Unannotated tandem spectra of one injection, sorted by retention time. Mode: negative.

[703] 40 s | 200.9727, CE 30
{"moz": [74.0069, 75.0057, 75.0105, 76.0026, 80.9650, 81.9644, 82.9609, 96.9597, 112.9370, 113.9358, 114.9330, 120.0122, 121.0161, 122.0080, 136.0071, 137.0106, 138.0024, 163.8392, 164.8358, 165.8361, 166.8329, 200.9709], "h": [27, 4, 13, 6, 89, 11, 13, 2, 11, 3, 4, 13, 14, 4, 41, 58, 12, 11, 100, 10, 29, 52]}

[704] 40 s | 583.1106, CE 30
{"moz": [74.0068, 80.9649, 87.0086, 120.0125, 124.0070, 136.0071, 161.0451, 199.9319, 199.9411, 199.9688, 300.0385, 424.1432], "h": [2, 7, 2, 1, 8, 16, 1, 1, 1, 100, 1, 1]}

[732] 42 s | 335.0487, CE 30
{"moz": [167.0206], "h": [100]}

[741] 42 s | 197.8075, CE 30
{"moz": [124.0073, 160.8418, 162.8388, 197.8075], "h": [2, 21, 60, 100]}

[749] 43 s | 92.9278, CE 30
{"moz": [92.9278, 93.0459], "h": [100, 1]}

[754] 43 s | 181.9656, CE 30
{"moz": [124.0070, 181.9657], "h": [100, 4]}

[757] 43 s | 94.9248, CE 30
{"moz": [94.9249, 94.9807, 95.0251], "h": [100, 5, 2]}

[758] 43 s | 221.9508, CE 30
{"moz": [79.9574, 80.9650, 96.9599, 112.0014, 113.9993, 134.9189, 146.0454, 157.9889, 164.0379, 176.8364, 204.9239, 221.9506], "h": [2, 2, 24, 5, 1, 100, 3, 12, 1, 2, 2, 46]}

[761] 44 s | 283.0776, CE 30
{"moz": [61.9882, 92.9278, 154.0620], "h": [100, 1, 2]}

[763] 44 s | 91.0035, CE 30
{"moz": [44.9981], "h": [100]}

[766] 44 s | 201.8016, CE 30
{"moz": [74.0069, 75.0103, 76.0026, 80.9650, 81.9644, 82.9608, 96.9598, 112.9373, 113.9362, 114.9327, 120.0123, 121.0164, 122.0079, 136.0071, 137.0108, 138.0023, 164.8358, 165.0209, 166.8328, 201.8016], "h": [18, 2, 12, 41, 2, 23, 1, 2, 1, 7, 10, 3, 9, 32, 10, 26, 64, 1, 18, 100]}

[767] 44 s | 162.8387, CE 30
{"moz": [59.0136, 104.0355, 105.0193, 162.8387], "h": [1, 1, 1, 100]}

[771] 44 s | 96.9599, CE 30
{"moz": [96.9222, 96.9599], "h": [3, 100]}

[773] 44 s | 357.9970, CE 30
{"moz": [92.9278, 94.9247, 96.9599, 124.0070, 138.9704, 154.9179, 160.9522, 167.0211, 181.9658, 198.9915, 220.9733, 221.9510, 282.0281, 290.0873, 300.0387, 301.0416], "h": [3, 3, 6, 4, 12, 3, 3, 1, 2, 15, 17, 3, 7, 1, 100, 1]}

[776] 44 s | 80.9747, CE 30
{"moz": [44.9982, 80.9741], "h": [25, 100]}

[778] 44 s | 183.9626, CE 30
{"moz": [124.0071, 126.0026, 183.9622], "h": [100, 14, 4]}

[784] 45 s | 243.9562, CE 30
{"moz": [94.9248, 96.9223, 96.9599, 124.0072, 153.0303, 154.0336, 162.8392, 168.0271, 243.9582], "h": [1, 3, 100, 22, 3, 1, 3, 2, 2]}

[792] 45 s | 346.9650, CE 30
{"moz": [74.0069, 80.9651, 87.0086, 112.9372, 120.0124, 124.0072, 124.9912, 125.0100, 126.0026, 136.0071, 199.9689], "h": [2, 8, 2, 1, 2, 10, 3, 1, 5, 22, 100]}

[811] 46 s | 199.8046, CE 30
{"moz": [74.0068, 74.9908, 80.9650, 112.9371, 120.0122, 124.0074, 136.0071, 138.9523, 162.8387, 164.8357, 199.8047], "h": [42, 2, 88, 13, 28, 2, 100, 2, 16, 15, 38]}

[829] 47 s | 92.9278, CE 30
{"moz": [44.9981, 47.0024, 92.9278], "h": [1, 1, 100]}

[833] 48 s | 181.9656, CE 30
{"moz": [96.9597, 124.0070, 181.9657], "h": [1, 100, 4]}

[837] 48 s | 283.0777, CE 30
{"moz": [61.9882, 92.9275, 154.0615], "h": [100, 2, 3]}

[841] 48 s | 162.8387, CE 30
{"moz": [59.0137, 89.0245, 104.0351, 162.8386], "h": [1, 1, 2, 100]}

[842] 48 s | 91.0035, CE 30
{"moz": [44.9981], "h": [100]}

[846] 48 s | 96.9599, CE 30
{"moz": [96.9230, 96.9599], "h": [1, 100]}

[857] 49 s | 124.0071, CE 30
{"moz": [79.9572, 124.0070], "h": [7, 100]}

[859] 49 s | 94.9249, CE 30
{"moz": [94.9249, 94.9808, 94.9948, 95.0249], "h": [100, 4, 3, 10]}

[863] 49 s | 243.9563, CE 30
{"moz": [96.9599, 124.0071, 132.0302, 153.0303, 161.9407, 168.0278, 186.8554, 207.9460, 243.9556], "h": [100, 18, 2, 2, 1, 2, 1, 3, 2]}

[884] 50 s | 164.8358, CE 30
{"moz": [62.9909, 76.9772, 80.9652, 96.9600, 100.0407, 121.0294, 136.9311, 147.0448, 164.8358], "h": [3, 1, 2, 16, 1, 1, 1, 2, 100]}

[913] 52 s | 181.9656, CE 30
{"moz": [94.9170, 96.9601, 124.0071, 138.9066, 181.9655], "h": [2, 3, 100, 2, 4]}

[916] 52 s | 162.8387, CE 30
{"moz": [59.0138, 162.8386], "h": [1, 100]}

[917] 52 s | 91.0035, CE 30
{"moz": [44.9981], "h": [100]}

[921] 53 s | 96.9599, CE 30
{"moz": [96.9598], "h": [100]}

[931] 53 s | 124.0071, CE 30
{"moz": [79.9572, 124.0070], "h": [7, 100]}

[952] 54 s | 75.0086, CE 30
{"moz": [47.0137, 72.9931, 75.0086], "h": [1, 2, 100]}

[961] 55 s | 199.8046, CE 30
{"moz": [74.0068, 74.9904, 80.9650, 98.9564, 109.9042, 112.9370, 120.0122, 125.8730, 126.9509, 131.0453, 132.0298, 136.0071, 138.9530, 142.9465, 162.8388, 164.8358, 170.9418, 199.8045], "h": [38, 1, 86, 1, 1, 13, 28, 1, 1, 1, 2, 96, 2, 2, 44, 40, 1, 100]}

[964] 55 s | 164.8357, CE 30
{"moz": [62.9910, 79.0661, 79.9574, 80.9650, 96.9600, 100.0402, 136.9310, 147.0448, 164.8358], "h": [2, 1, 1, 4, 20, 1, 1, 4, 100]}

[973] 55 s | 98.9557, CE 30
{"moz": [55.0188, 71.0138, 98.9558], "h": [4, 1, 100]}

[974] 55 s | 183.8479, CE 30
{"moz": [57.9756, 79.9575, 116.0713, 124.0070, 164.9850, 183.8479], "h": [100, 4, 3, 23, 3, 56]}

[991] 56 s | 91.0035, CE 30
{"moz": [43.0190, 44.9981], "h": [1, 100]}

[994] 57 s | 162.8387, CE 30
{"moz": [44.9983, 55.0077, 59.0138, 71.0138, 73.0295, 80.9653, 85.0294, 87.0088, 88.0121, 89.0242, 91.0553, 118.0403, 119.0497, 162.8393], "h": [34, 19, 57, 26, 49, 34, 30, 40, 39, 40, 36, 26, 24, 100]}

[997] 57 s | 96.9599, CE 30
{"moz": [96.9598], "h": [100]}

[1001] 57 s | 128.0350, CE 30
{"moz": [84.0454, 128.0349], "h": [1, 100]}

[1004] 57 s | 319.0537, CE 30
{"moz": [87.0087, 124.0152, 151.0248, 166.9921, 167.0207, 168.0232, 194.0816], "h": [1, 2, 1, 1, 100, 2, 3]}

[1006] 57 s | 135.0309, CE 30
{"moz": [92.0252, 135.0308], "h": [13, 100]}

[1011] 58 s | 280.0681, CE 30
{"moz": [80.9650, 96.9601, 101.0246, 112.9371, 113.9364, 114.9327, 124.0070, 128.0353, 148.0435, 151.0258, 167.0213, 168.0245, 198.0773, 199.9661, 200.0002], "h": [5, 3, 1, 32, 1, 3, 5, 3, 5, 100, 1, 2, 2, 3, 1]}

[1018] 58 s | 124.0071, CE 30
{"moz": [79.9572, 124.0070], "h": [8, 100]}

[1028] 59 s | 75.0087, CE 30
{"moz": [47.0138, 72.9929, 75.0086], "h": [1, 1, 100]}

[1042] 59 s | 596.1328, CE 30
{"moz": [180.0663, 189.9957, 234.9931, 236.0004, 251.9961, 260.9960, 279.0068, 307.0016, 308.0081, 309.0171, 325.0119, 342.0420, 398.0308, 413.0460, 415.0585, 416.0618], "h": [5, 2, 3, 3, 2, 2, 3, 18, 2, 1, 8, 1, 1, 1, 100, 4]}

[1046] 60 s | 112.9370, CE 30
{"moz": [44.9982, 68.9957, 79.9572, 85.0292, 112.9370], "h": [2, 1, 1, 1, 100]}

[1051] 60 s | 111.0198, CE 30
{"moz": [41.9985, 111.0197], "h": [26, 100]}

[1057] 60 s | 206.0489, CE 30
{"moz": [59.0138, 80.9648, 119.0170, 120.0122, 161.0447, 206.0481], "h": [1, 1, 49, 100, 4, 4]}

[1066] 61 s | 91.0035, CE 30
{"moz": [44.9981], "h": [100]}

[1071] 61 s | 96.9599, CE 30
{"moz": [96.9599], "h": [100]}

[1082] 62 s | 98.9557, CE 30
{"moz": [55.0189, 71.0137, 72.9934, 98.9558], "h": [3, 1, 1, 100]}

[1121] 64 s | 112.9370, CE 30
{"moz": [44.9981, 68.9955, 79.9573, 112.9369], "h": [1, 1, 1, 100]}

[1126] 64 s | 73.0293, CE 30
{"moz": [44.9981, 73.0293], "h": [1, 100]}

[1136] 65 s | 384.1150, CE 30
{"moz": [73.0294, 99.0086, 112.9367, 117.0190], "h": [8, 1, 1, 100]}

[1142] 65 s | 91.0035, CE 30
{"moz": [44.9981], "h": [100]}

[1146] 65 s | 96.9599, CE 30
{"moz": [96.9598], "h": [100]}

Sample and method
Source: Mus musculus
MS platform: Thermo Orbitrap Exploris 120
Sample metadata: time: 8 weeks; treatment: sodium fluoride (gavage); strain: C57BL/6J; material: ileal contents; dose: 12 mg/kg; extract: 80% methanol-water
Dataset: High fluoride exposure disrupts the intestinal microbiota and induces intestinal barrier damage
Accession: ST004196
